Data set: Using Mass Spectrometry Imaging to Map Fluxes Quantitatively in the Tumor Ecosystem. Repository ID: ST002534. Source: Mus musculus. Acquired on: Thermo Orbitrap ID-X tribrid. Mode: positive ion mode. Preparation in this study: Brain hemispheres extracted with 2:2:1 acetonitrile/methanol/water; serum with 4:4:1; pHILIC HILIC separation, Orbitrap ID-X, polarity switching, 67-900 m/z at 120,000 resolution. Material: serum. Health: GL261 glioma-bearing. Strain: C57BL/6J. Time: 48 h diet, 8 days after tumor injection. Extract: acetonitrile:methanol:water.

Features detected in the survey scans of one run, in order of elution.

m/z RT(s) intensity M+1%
107.073 103 1.3e5 -
166.123 103 1.2e5 -
510.355 103 1.1e5 37
529.378 103 1.1e5 -
482.324 103 1.1e5 50
526.293 103 8.4e4 -
180.102 103 8.1e4 -
535.398 103 7.8e4 -
457.303 103 7.5e4 42
537.405 103 7.5e4 -
513.365 103 7.3e4 -
532.388 103 7.2e4 -
533.392 103 6.9e4 -
174.128 103 6.8e4 -
173.410 103 5.5e4 -
106.053 103 5.3e4 -
480.309 103 4.9e4 -
544.330 103 4.6e4 -
122.106 103 4.3e4 -
204.138 103 3.6e4 -
507.310 103 2.9e4 -
164.143 103 2.9e4 -
122.117 103 2.5e4 -
230.248 103 2.5e4 -
483.318 103 2.5e4 -
468.389 103 2.3e4 -
552.374 103 2.2e4 -
575.363 103 2.2e4 -
684.203 103 1.9e4 -
162.128 105 1.6e5 -
482.360 105 1.4e5 -
471.318 105 1.1e5 -
468.308 105 1.1e5 48
485.334 105 9.3e4 39
100.112 105 8.0e4 -
454.293 105 7.9e4 -
370.295 105 7.6e4 -
136.076 105 5.7e4 -
184.073 105 5.5e4 -
150.128 105 5.2e4 -
209.165 105 4.2e4 -
170.154 105 3.7e4 -
539.412 105 3.7e4 -
485.371 105 3.6e4 -
484.331 105 3.2e4 -
212.128 105 3.2e4 -
182.154 105 2.9e4 -
122.111 105 2.2e4 -
288.180 105 2.1e4 -
270.315 107 1.5e5 -
133.101 107 9.9e4 -
82.065 107 8.7e4 -
430.348 107 7.4e4 59
94.065 107 7.1e4 -
247.167 107 6.8e4 -
173.408 107 6.7e4 -
194.118 107 6.2e4 -
161.107 107 5.3e4 -
214.144 107 4.7e4 -
113.071 107 4.6e4 -
478.342 107 3.8e4 -
243.170 107 3.7e4 -
444.332 107 3.5e4 -
117.101 107 2.3e4 -
149.096 107 2.2e4 -
286.201 109 1.8e5 -
125.071 109 1.7e5 -
170.118 109 1.6e5 -
127.050 109 1.4e5 -
91.054 109 1.4e5 -
201.102 109 1.2e5 -
130.065 109 1.2e5 -
259.165 109 9.9e4 -
102.091 109 9.5e4 -
279.134 109 9.2e4 -
223.169 109 6.3e4 -
122.060 109 6.3e4 -
84.081 109 6.1e4 -
209.117 109 5.7e4 -
96.044 109 5.2e4 -
332.243 109 4.9e4 -
382.262 109 4.5e4 -
97.076 109 4.4e4 -
179.143 109 4.2e4 -
81.070 109 3.9e4 -
151.087 109 3.6e4 -
393.329 109 3.0e4 -
200.128 109 2.8e4 -
186.112 109 2.7e4 -
156.102 109 2.6e4 -
279.093 109 2.5e4 -
420.332 109 2.2e4 -
421.343 109 2.1e4 -
659.484 109 2.1e4 -
207.134 111 1.2e5 -
172.133 111 1.0e5 -
95.086 111 6.9e4 -
382.272 111 6.9e4 -
169.086 111 6.4e4 -
190.107 111 5.5e4 -
239.139 111 5.4e4 -
133.063 111 4.3e4 -
153.091 111 3.5e4 -
220.133 111 3.2e4 -
174.112 111 3.2e4 -
200.165 111 3.1e4 -
181.122 111 2.5e4 -
129.102 111 2.0e4 -
186.149 111 2.0e4 -
171.138 111 1.7e4 -
202.107 113 1.6e5 -
105.045 113 1.6e5 -
250.093 113 1.0e5 -
184.097 113 8.3e4 -
155.118 113 7.1e4 -
90.055 113 5.1e4 -
163.075 113 2.5e4 -
107.086 113 2.4e4 -
173.117 113 2.2e4 -
193.122 113 1.9e4 -
75.055 113 1.8e4 -
109.101 115 7.7e4 -
151.061 115 5.2e4 -
93.065 115 4.2e4 -
92.016 115 3.2e4 -
160.097 115 2.8e4 -
132.138 115 2.2e4 -
251.185 115 1.8e4 -
234.077 117 4.7e4 -
126.055 117 1.7e4 -
219.174 117 1.4e4 -
615.458 117 1.4e4 -
229.143 117 1.2e4 -
258.170 119 2.5e4 -
321.166 119 1.2e4 -
219.138 121 1.1e4 -
620.437 123 1.6e4 -
212.165 123 1.5e4 -
149.060 123 1.4e4 -
414.233 123 1.4e4 -
322.186 123 1.3e4 -
223.152 123 1.1e4 -
489.361 123 1.0e4 -
276.196 123 1.0e4 -
482.260 123 9.6e3 -
171.076 125 1.0e5 -
304.212 125 3.7e4 -
111.044 125 3.4e4 -
113.035 125 2.5e4 -
190.180 125 1.7e4 -
424.363 125 1.7e4 -
122.082 125 1.6e4 -
512.416 125 1.5e4 -
468.389 125 1.5e4 -
147.117 125 1.4e4 -
139.123 125 1.3e4 -
206.025 125 1.2e4 -
380.337 125 1.1e4 -
241.143 125 1.0e4 -
223.133 125 9.8e3 -
137.046 127 6.3e4 18
576.411 127 2.3e4 -
280.263 127 1.4e4 -
197.154 127 1.0e4 -
103.131 127 9.8e3 -
90.021 127 9.4e3 -
387.180 129 1.8e4 -
466.265 129 1.7e4 -
436.254 129 1.6e4 -
470.259 129 1.1e4 -
206.118 129 1.1e4 -
161.132 129 9.8e3 -
210.112 129 9.1e3 -
283.154 129 8.8e3 -
83.085 129 8.3e3 -
127.073 131 6.2e4 -
664.459 131 1.4e4 -
306.191 131 1.1e4 -
193.159 131 9.4e3 -
114.055 133 7.2e4 -
132.066 133 2.4e4 -
280.154 133 2.2e4 -
251.160 133 1.8e4 -
116.062 133 1.8e4 -
230.139 133 1.6e4 -
139.087 133 1.3e4 -
120.056 133 1.1e4 -
286.103 133 1.0e4 -
144.102 133 9.9e3 -
102.055 133 8.4e3 -
154.061 135 4.6e4 -
171.102 135 1.7e4 -
239.128 135 1.4e4 -
208.133 135 1.3e4 -
175.148 135 1.1e4 -
127.123 135 1.1e4 -
228.123 135 1.0e4 -
350.217 135 9.8e3 -
193.143 135 8.6e3 -
128.107 135 8.1e3 -
151.096 138 4.4e4 -
221.117 138 1.1e4 -
346.222 138 1.1e4 -
230.175 138 1.0e4 -
334.222 138 9.8e3 -
165.127 138 9.5e3 -
155.070 138 8.8e3 -
79.054 138 8.5e3 -
151.061 140 4.8e4 -
164.092 140 3.6e4 -
244.154 140 3.3e4 -
220.137 140 1.5e4 -
107.073 140 1.3e4 -
152.065 140 1.1e4 -
163.133 140 9.6e3 -
101.071 140 8.9e3 -
240.102 142 7.2e4 16
123.093 142 2.2e4 -
272.295 142 1.1e4 -
170.056 142 1.1e4 -
183.993 142 1.0e4 -
536.165 142 9.3e3 -
214.253 144 1.4e5 16
205.097 144 2.8e4 -
156.138 144 1.4e4 -
334.159 144 1.1e4 -
192.102 146 1.4e5 11
377.146 146 4.4e4 -
216.232 146 3.4e4 -
300.175 146 3.0e4 -
194.118 146 3.0e4 -
182.154 146 1.3e4 -
144.138 146 1.2e4 -
126.091 146 1.0e4 -
257.149 146 9.6e3 -
320.207 146 9.3e3 -
162.091 146 7.9e3 -
114.091 148 1.4e5 -
111.080 148 6.6e4 -
269.247 148 2.8e4 -
129.066 148 2.8e4 -
105.954 148 2.0e4 -
120.066 148 1.4e4 -
132.081 148 1.3e4 -
234.918 148 1.3e4 -
140.107 148 1.2e4 -
191.179 148 1.2e4 -
173.079 148 1.1e4 -
283.175 148 1.0e4 -
167.143 148 9.6e3 -
176.165 148 9.1e3 -
207.124 148 8.5e3 -
295.152 148 8.4e3 -
74.060 150 1.5e4 -
134.071 150 1.0e4 -
197.154 150 8.3e3 -
274.274 150 7.9e3 -
150.112 152 1.4e5 -
111.055 152 9.3e4 -
236.168 152 5.9e4 -
213.149 152 1.8e4 -
257.113 152 1.5e4 -
159.117 152 1.3e4 -
179.118 152 1.1e4 -
144.102 152 1.1e4 -
482.363 152 8.8e3 -
217.107 152 8.5e3 -
160.133 155 7.5e4 -
273.121 155 4.4e4 -
114.128 155 3.9e4 -
272.117 155 2.3e4 -
547.915 155 1.7e4 -
335.130 155 1.6e4 -
262.130 155 1.3e4 -
173.081 155 1.1e4 -
302.171 155 1.1e4 -
255.195 155 1.1e4 -
131.090 155 9.4e3 -
161.096 155 9.3e3 -
420.259 155 8.6e3 -
115.050 155 8.6e3 -
136.062 157 1.7e5 10
274.124 157 3.3e4 -
227.200 157 3.0e4 -
271.114 157 2.6e4 -
469.938 157 2.4e4 -
275.127 157 1.4e4 -
260.149 157 9.8e3 -
391.961 157 9.4e3 -
253.143 157 9.2e3 -
147.080 157 8.7e3 -
211.169 157 8.7e3 -
112.051 159 1.5e5 11
451.927 159 1.9e4 -
373.950 159 1.9e4 -
529.905 159 1.3e4 -
162.009 159 1.3e4 -
176.107 159 1.2e4 -
168.138 159 8.4e3 -
251.164 159 7.3e3 -
258.108 161 2.4e4 -
610.184 161 1.6e4 -
145.979 161 1.5e4 -
209.154 161 1.4e4 -
791.618 161 9.8e3 -
260.164 163 1.3e4 -
236.916 163 1.1e4 -
267.159 163 9.8e3 -
144.985 165 2.4e4 -
114.070 165 2.1e4 -
138.094 165 9.4e3 -
130.967 165 9.0e3 -
528.271 167 1.6e4 -
448.229 167 1.1e4 -
227.125 170 1.6e5 10
115.063 170 1.6e5 -
217.015 170 1.3e5 6
136.048 170 1.1e5 -
325.154 170 3.6e4 -
776.513 170 2.6e4 55
340.234 170 1.1e4 -
416.215 170 9.2e3 -
420.234 170 9.0e3 -
92.033 170 8.4e3 -
114.068 172 1.7e5 12
114.061 172 2.3e4 -
122.094 176 7.3e4 -
114.064 176 6.1e4 -
242.113 176 1.6e4 -
107.073 176 1.5e4 -
116.071 178 7.7e4 -
127.070 178 5.4e4 -
128.073 178 3.2e4 -
109.040 178 2.3e4 -
129.076 178 2.1e4 -
210.134 178 1.9e4 -
181.053 178 1.7e4 -
326.844 178 1.5e4 -
165.102 178 1.1e4 -
246.134 178 1.1e4 -
228.159 178 9.6e3 -
101.071 178 8.2e3 -
144.066 178 8.2e3 -
89.071 178 8.1e3 -
193.143 178 8.0e3 -
215.139 178 7.6e3 -
167.076 180 9.9e4 -
110.071 180 7.8e4 -
195.097 180 7.6e4 -
271.092 180 6.1e4 -
127.073 180 4.8e4 -
237.911 180 4.7e4 -
155.045 180 4.3e4 -
168.079 180 4.1e4 -
276.109 180 3.7e4 -
276.180 180 3.5e4 -
192.087 180 2.5e4 -
130.050 180 2.2e4 -
105.954 180 1.9e4 -
98.060 180 1.8e4 -
144.985 180 1.7e4 -
169.082 180 1.7e4 -
193.090 180 1.4e4 -
163.131 180 1.4e4 -
153.110 180 1.3e4 -
227.128 180 1.3e4 -
348.202 180 1.2e4 -
547.915 180 1.1e4 -
250.941 180 1.1e4 -
128.082 180 9.7e3 -
228.123 180 9.7e3 -
252.940 180 9.6e3 -
155.070 180 9.1e3 -
500.270 180 8.5e3 -
159.113 180 8.2e3 -
190.123 180 8.2e3 -
309.227 180 8.1e3 -
403.233 180 7.4e3 -
158.118 182 8.2e4 -
244.263 182 3.2e4 -
322.847 182 2.9e4 -
173.128 182 2.2e4 -
156.077 182 1.7e4 -
194.093 182 1.4e4 -
119.069 182 1.3e4 -
127.075 182 1.3e4 -
538.539 182 1.2e4 -
376.233 182 9.3e3 -
90.055 182 7.9e3 -
207.124 182 7.9e3 -
324.846 184 3.2e4 -
183.993 184 8.2e3 -
140.056 187 7.5e4 -
765.593 187 1.1e4 -
533.388 187 8.0e3 -
468.389 187 6.4e3 -
113.035 189 6.1e4 -
118.123 189 3.9e4 -
338.342 189 3.1e4 25
203.184 189 2.1e4 -
